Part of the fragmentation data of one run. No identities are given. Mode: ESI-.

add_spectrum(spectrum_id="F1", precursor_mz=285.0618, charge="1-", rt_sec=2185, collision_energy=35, ions=[(109.0621,2.5),(152.9866,100.0)])

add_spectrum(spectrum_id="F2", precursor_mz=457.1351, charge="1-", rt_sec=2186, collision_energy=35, ions=[(162.9691,100.0),(164.0930,52.3),(233.0906,10.8),(234.1242,3.4),(293.0789,13.7),(294.1493,5.9)])

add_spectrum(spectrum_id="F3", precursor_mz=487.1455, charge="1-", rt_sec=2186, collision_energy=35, ions=[(161.0796,3.4),(162.9663,100.0),(178.9418,2.3),(221.1939,3.2),(234.9795,3.1),(245.1513,6.9),(263.0310,3.2),(265.1947,2.1),(307.1468,4.7),(323.0556,19.7),(325.1451,11.5),(367.1199,8.1),(397.0607,13.5),(427.0639,16.3),(441.2307,11.3),(443.2549,2.9),(457.1452,2.1),(469.2160,3.7)])

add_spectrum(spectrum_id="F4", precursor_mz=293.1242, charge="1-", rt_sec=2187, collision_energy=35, ions=[(85.0681,2.4),(89.0141,2.3),(101.0259,5.0),(113.0388,6.3),(119.0002,4.1),(131.0429,100.0),(143.0673,2.7),(173.0518,5.4)])

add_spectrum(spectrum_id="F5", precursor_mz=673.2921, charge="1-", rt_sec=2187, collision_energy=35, ions=[(293.2159,47.0),(455.1292,9.2),(553.0827,6.9),(575.1586,100.0)])

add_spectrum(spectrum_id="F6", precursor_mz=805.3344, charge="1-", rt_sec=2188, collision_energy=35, ions=[(318.0909,4.1),(327.1749,5.6),(346.1547,4.3),(347.0883,4.8),(349.0637,4.1),(368.2639,4.2),(408.8825,9.6),(421.3964,3.7),(443.1291,3.8),(449.2755,5.3),(467.2451,12.0),(497.3054,13.6),(510.0029,21.1),(511.1454,100.0),(565.4979,4.7),(615.2248,3.4),(664.2626,3.7),(672.4684,9.1),(673.5245,7.3),(690.8190,4.5),(715.2432,18.9),(723.2792,10.5),(748.0568,3.5),(761.2264,20.3),(771.4135,6.1),(775.3250,3.5),(785.3610,6.8),(787.3387,21.0)])

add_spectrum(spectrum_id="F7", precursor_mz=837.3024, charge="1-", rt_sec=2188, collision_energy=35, ions=[(307.1405,9.8),(323.0701,20.1),(333.1732,12.4),(361.1300,16.2),(465.0312,9.0),(479.1459,8.0),(505.3734,59.6),(533.3970,10.4),(541.1527,8.7),(602.4929,12.8),(615.3182,10.6),(633.2405,21.5),(639.2560,4.4),(643.1533,13.6),(673.0057,15.2),(675.1492,6.3),(695.2213,16.9),(703.3781,14.4),(704.9246,8.5),(714.0866,6.9),(751.6623,13.3),(759.1892,10.5),(793.2447,100.0),(801.3101,42.7),(819.3356,26.5)])

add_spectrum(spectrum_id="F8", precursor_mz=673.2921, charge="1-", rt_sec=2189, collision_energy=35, ions=[(293.2413,71.1),(455.0914,10.9),(553.0789,9.9),(557.2011,2.6),(575.1620,100.0)])

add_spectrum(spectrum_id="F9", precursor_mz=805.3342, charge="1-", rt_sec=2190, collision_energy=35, ions=[(292.9443,7.8),(317.2943,5.1),(425.4417,26.7),(446.3779,6.4),(459.5545,14.7),(497.2263,10.4),(500.3615,14.9),(501.1526,6.1),(510.0298,26.6),(511.1095,100.0),(592.4228,5.3),(599.5181,5.6),(627.6141,3.9),(629.5850,4.2),(643.3361,10.6),(659.4903,5.8),(673.2164,12.5),(690.2874,12.2),(701.4249,9.1),(713.3687,7.8),(715.0867,14.7),(719.4719,6.7),(745.0743,7.5),(761.1252,23.3),(771.5101,8.6),(784.9185,7.3),(786.0897,20.2),(787.4376,21.6)])

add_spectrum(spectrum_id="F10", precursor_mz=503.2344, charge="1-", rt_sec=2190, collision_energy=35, ions=[(357.1313,3.3),(443.4079,2.1),(445.1782,2.6),(456.6632,8.6),(457.3112,100.0),(459.1713,5.3),(465.3277,4.6),(485.2309,10.8)])

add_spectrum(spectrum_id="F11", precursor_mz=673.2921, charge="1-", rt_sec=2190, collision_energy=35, ions=[(438.0973,2.4),(456.2862,3.7),(553.7048,8.0),(576.1498,100.0),(587.3171,4.3),(656.0065,7.1)])

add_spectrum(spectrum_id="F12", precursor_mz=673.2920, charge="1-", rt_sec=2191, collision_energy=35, ions=[(456.2458,6.0),(474.3461,2.4),(553.1458,4.2),(554.1293,4.3),(576.2307,100.0),(630.1745,2.8),(656.2553,4.1)])

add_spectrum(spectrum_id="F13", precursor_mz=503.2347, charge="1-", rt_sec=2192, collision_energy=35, ions=[(160.9688,2.5),(179.1437,3.3),(323.1134,3.7),(340.9732,5.5),(385.2655,4.3),(443.3031,8.0),(457.2039,100.0),(467.2002,3.9),(485.1737,11.5)])

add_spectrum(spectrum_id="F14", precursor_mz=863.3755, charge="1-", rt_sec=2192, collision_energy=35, ions=[(315.1543,25.7),(338.4063,11.1),(363.1943,15.4),(403.2187,21.6),(456.2279,22.9),(483.3743,57.8),(489.4025,29.3),(516.7688,14.3),(537.1219,15.4),(543.1121,31.1),(565.4787,14.1),(566.3213,28.1),(568.3904,12.8),(683.3305,14.3),(687.2631,14.3),(699.2790,17.0),(701.1191,36.2),(725.1216,23.4),(726.1326,55.3),(747.1640,15.4),(773.3167,27.7),(774.5128,66.9),(783.3361,18.6),(785.3621,41.6),(787.5294,18.6),(819.2628,85.4),(827.0184,17.5),(845.1262,100.0)])

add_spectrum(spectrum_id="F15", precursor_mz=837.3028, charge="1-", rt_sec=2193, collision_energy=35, ions=[(293.1805,7.2),(294.2295,7.2),(301.2585,7.2),(367.0946,27.9),(429.2491,12.5),(451.1516,20.1),(456.0013,9.3),(457.2275,12.9),(499.4363,8.8),(505.1718,100.0),(524.2789,7.2),(537.3936,38.9),(543.2096,16.1),(552.3287,13.5),(554.7947,8.8),(604.4465,16.3),(639.4130,26.5),(661.4297,8.0),(685.4841,21.7),(712.1382,9.6),(750.3773,8.5),(751.3443,33.9),(764.8185,40.5),(777.2648,30.5),(793.5208,16.1),(801.1633,15.3),(806.1605,25.0),(819.3633,63.3)])

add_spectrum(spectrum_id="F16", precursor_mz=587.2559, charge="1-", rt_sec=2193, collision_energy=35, ions=[(293.1932,100.0),(541.0875,4.2),(543.2326,4.1)])

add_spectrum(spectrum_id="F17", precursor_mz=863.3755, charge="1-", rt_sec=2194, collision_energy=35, ions=[(332.9614,18.2),(335.2206,15.5),(478.3218,56.5),(483.3747,57.1),(538.3511,14.3),(539.3884,32.6),(547.3698,47.1),(566.0255,37.0),(567.1483,20.9),(569.3512,64.7),(589.5516,34.0),(594.1469,47.3),(648.2827,17.6),(695.6053,19.7),(697.5234,18.3),(726.3540,64.3),(729.8712,20.3),(731.3411,21.1),(747.4279,100.0),(776.0902,15.6),(776.9641,81.0),(792.6772,22.4),(793.4371,22.4),(801.5734,29.0),(819.3267,75.6),(827.4502,22.4),(831.0886,16.9),(845.3467,95.3)])

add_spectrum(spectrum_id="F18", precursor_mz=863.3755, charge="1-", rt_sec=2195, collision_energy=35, ions=[(331.1934,9.5),(341.0082,23.1),(414.2094,10.2),(425.9626,9.5),(477.1263,49.7),(483.8126,7.3),(521.6211,16.2),(571.5266,8.8),(577.5045,28.8),(669.2204,7.7),(676.8582,8.1),(691.1357,8.0),(702.4109,31.2),(751.6223,20.9),(778.2975,100.0),(778.9436,11.3),(802.1849,15.5),(804.7927,25.2),(820.3344,84.9),(828.7310,9.5),(842.5518,47.6)])

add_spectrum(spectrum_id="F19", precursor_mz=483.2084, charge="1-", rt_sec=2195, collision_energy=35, ions=[(156.9944,22.8),(158.1149,10.2),(159.0522,9.5),(161.0189,21.9),(161.9565,7.5),(175.0725,42.9),(175.9972,8.3),(290.1831,2.6),(307.2527,83.6),(308.2822,68.8),(338.2844,5.3),(346.9391,3.2),(348.2581,6.0),(351.2089,24.0),(352.2311,27.5),(365.2809,9.9),(366.2463,9.4),(404.3898,16.9),(423.3690,39.9),(424.3282,73.7),(430.0249,4.2),(437.2412,2.6),(438.2511,3.7),(441.2901,3.0),(447.4155,3.3),(448.0544,7.6),(465.1267,32.1),(466.2696,100.0)])

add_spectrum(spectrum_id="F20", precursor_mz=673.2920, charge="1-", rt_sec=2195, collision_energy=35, ions=[(265.0206,11.7),(292.1316,6.4),(293.2448,8.6),(387.3713,9.8),(417.0225,10.7),(428.5066,5.6),(441.4550,6.6),(455.1890,7.6),(457.2212,9.4),(458.2295,9.6),(461.1910,7.8),(493.4051,18.3),(495.2391,4.9),(499.3384,26.1),(513.1954,8.0),(516.1021,12.0),(533.2789,10.5),(554.3503,5.7),(555.2293,27.0),(567.1348,11.8),(575.2542,5.9),(577.2715,100.0),(585.0531,10.5),(601.5626,8.6),(629.2838,5.0),(631.4337,11.1),(643.1520,5.8),(658.0379,6.8)])

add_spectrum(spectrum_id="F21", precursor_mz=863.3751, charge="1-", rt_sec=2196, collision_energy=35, ions=[(243.2440,8.5),(257.2666,4.1),(386.9468,9.6),(477.3240,20.0),(483.5692,8.4),(570.2827,21.8),(614.7503,8.3),(670.1893,6.7),(680.3439,5.2),(684.5472,13.1),(685.5333,4.5),(702.0665,16.2),(713.4095,19.7),(727.2934,7.4),(732.4271,5.6),(741.1015,17.3),(778.2833,100.0),(784.2397,8.5),(786.3117,7.2),(793.0865,36.5),(801.1556,41.7),(802.0060,6.7),(804.0432,25.8),(810.3370,23.7),(819.3047,22.8),(820.0785,4.1),(828.3165,7.5),(846.3120,37.6)])

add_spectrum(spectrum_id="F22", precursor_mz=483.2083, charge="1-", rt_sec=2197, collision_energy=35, ions=[(156.9640,23.4),(158.0452,5.0),(161.0359,16.1),(162.0934,4.8),(174.9911,37.6),(176.0501,5.3),(289.1128,4.5),(290.2138,4.8),(307.1972,100.0),(308.2154,49.3),(321.1486,4.7),(337.1339,5.5),(351.3813,39.8),(352.2864,35.2),(365.1630,13.6),(366.1395,19.2),(377.1896,6.1),(403.2327,15.3),(404.1794,4.0),(421.2143,8.9),(422.3324,5.7),(423.2925,59.6),(424.3231,57.3),(440.2563,4.9),(447.2484,11.4),(448.2532,11.3),(465.2865,68.2),(466.2693,63.8)])

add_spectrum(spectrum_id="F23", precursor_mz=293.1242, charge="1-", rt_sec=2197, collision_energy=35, ions=[(85.0888,2.5),(88.9969,4.4),(100.8856,7.6),(102.1389,2.2),(113.1050,6.3),(114.0403,5.0),(118.9952,5.9),(130.9989,100.0),(131.9823,79.0),(144.0117,2.2),(173.1438,4.6),(174.0820,3.8)])

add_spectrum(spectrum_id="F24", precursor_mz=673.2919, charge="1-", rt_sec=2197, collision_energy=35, ions=[(285.0079,9.1),(376.2899,9.4),(379.2950,9.0),(380.9484,36.2),(425.4983,13.0),(457.4252,8.6),(477.3983,9.0),(479.3518,11.6),(495.3218,14.5),(498.9550,10.6),(499.6048,26.1),(513.5683,8.6),(531.1430,17.6),(554.0748,23.8),(555.4031,15.4),(563.3727,7.1),(576.0561,8.7),(577.2204,100.0),(579.2379,30.4),(597.7343,16.3),(615.3132,20.7),(626.6839,16.0),(627.2864,9.4),(630.4173,9.7),(631.2583,23.1),(645.3928,14.7),(657.3043,41.8),(666.0923,37.3)])

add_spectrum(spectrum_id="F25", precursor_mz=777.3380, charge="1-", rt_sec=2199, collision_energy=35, ions=[(293.1053,100.0),(293.8260,5.0),(295.3132,8.5),(299.1620,16.9),(396.1804,4.2),(429.3639,5.0),(443.2377,9.7),(461.1955,10.1),(481.2504,5.5),(483.4324,21.0),(539.2412,4.5),(559.4328,7.7),(568.9574,13.6),(593.4759,4.7),(597.4061,14.0),(613.0571,4.2),(645.5157,7.5),(675.2397,3.0),(678.9964,3.8),(691.2229,7.5),(716.2155,10.7),(719.2792,6.3),(722.4565,5.4),(731.1318,3.7),(733.4365,39.3),(736.5932,4.6),(741.5320,3.2),(759.4661,13.8)])

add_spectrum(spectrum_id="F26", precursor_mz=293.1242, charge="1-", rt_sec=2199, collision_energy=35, ions=[(86.1198,2.4),(88.8730,3.8),(101.0559,7.9),(102.0907,4.1),(113.0187,6.5),(114.0797,3.3),(118.9390,4.5),(120.0635,2.5),(130.9915,100.0),(132.0593,86.2),(142.9827,2.1),(143.8711,2.1),(173.0675,4.2),(174.1024,6.6),(180.0140,2.8),(204.0158,2.5)])

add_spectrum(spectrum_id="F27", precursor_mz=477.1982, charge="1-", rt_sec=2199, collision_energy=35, ions=[(149.0062,100.0),(178.8568,7.8),(183.0300,5.4),(191.0545,30.0),(220.9245,30.0),(225.1750,7.3),(227.0654,14.3),(233.2124,18.8),(251.0358,6.1),(293.2195,46.1),(299.3181,5.9),(310.9478,7.3),(314.1460,36.0),(315.0199,53.7),(343.0299,6.8),(344.4232,24.1),(345.3222,37.3),(357.2198,29.2),(367.1440,11.6),(387.3344,7.2),(389.1564,10.0),(401.2965,4.7),(413.3672,6.5),(430.7485,8.4),(431.3915,34.2),(432.9016,4.8),(457.1792,5.2),(459.1516,9.5)])

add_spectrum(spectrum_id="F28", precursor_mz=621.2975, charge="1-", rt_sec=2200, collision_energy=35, ions=[(361.2929,4.2),(459.1589,10.1),(487.2192,2.6),(517.2364,2.6),(573.0516,2.1),(575.2843,100.0),(577.2685,20.6),(579.1505,2.0),(603.2213,21.8)])

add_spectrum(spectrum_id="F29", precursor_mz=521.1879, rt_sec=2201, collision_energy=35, ions=[(156.9451,23.4),(160.8671,20.2),(174.9931,43.3),(183.1453,72.2),(193.1284,8.8),(267.1541,5.7),(284.8550,4.7),(315.1342,28.5),(327.3017,8.1),(337.0663,5.1),(341.1852,15.9),(343.1628,8.0),(345.1371,95.0),(355.1739,5.4),(359.2833,11.1),(389.3274,19.6),(405.1841,44.6),(415.3525,4.6),(431.2358,8.7),(433.1591,6.0),(434.5031,4.4),(441.1832,6.6),(461.2843,34.4),(475.2067,37.0),(476.9520,23.0),(483.0891,5.6),(485.3515,9.6),(503.2089,100.0)])

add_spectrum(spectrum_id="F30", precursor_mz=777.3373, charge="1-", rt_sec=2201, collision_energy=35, ions=[(284.1517,6.5),(293.1000,100.0),(293.8040,4.5),(399.1693,2.3),(406.2802,3.3),(430.9872,3.1),(445.1331,6.7),(469.1635,3.6),(483.3376,10.5),(523.4937,3.0),(549.2672,2.3),(556.2053,6.8),(569.1728,12.8),(579.7407,4.2),(597.3528,9.4),(603.1686,2.4),(604.0627,3.6),(615.3500,2.6),(629.4672,2.7),(659.3785,12.4),(678.0794,2.6),(684.2883,3.8),(689.2027,2.7),(699.2996,2.3),(717.2519,2.3),(733.2205,29.3),(745.2330,5.1),(759.2732,11.6)])

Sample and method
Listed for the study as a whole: Petroselinum crispum, blank sample
Mass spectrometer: LTQ-FT (Thermo Fisher Scientific)
Sample: tissue: shoot; cultivar: Paramount; treatment: greenhouse grown, 34S labeled
Project: LC-MS analysis of parsley
Repository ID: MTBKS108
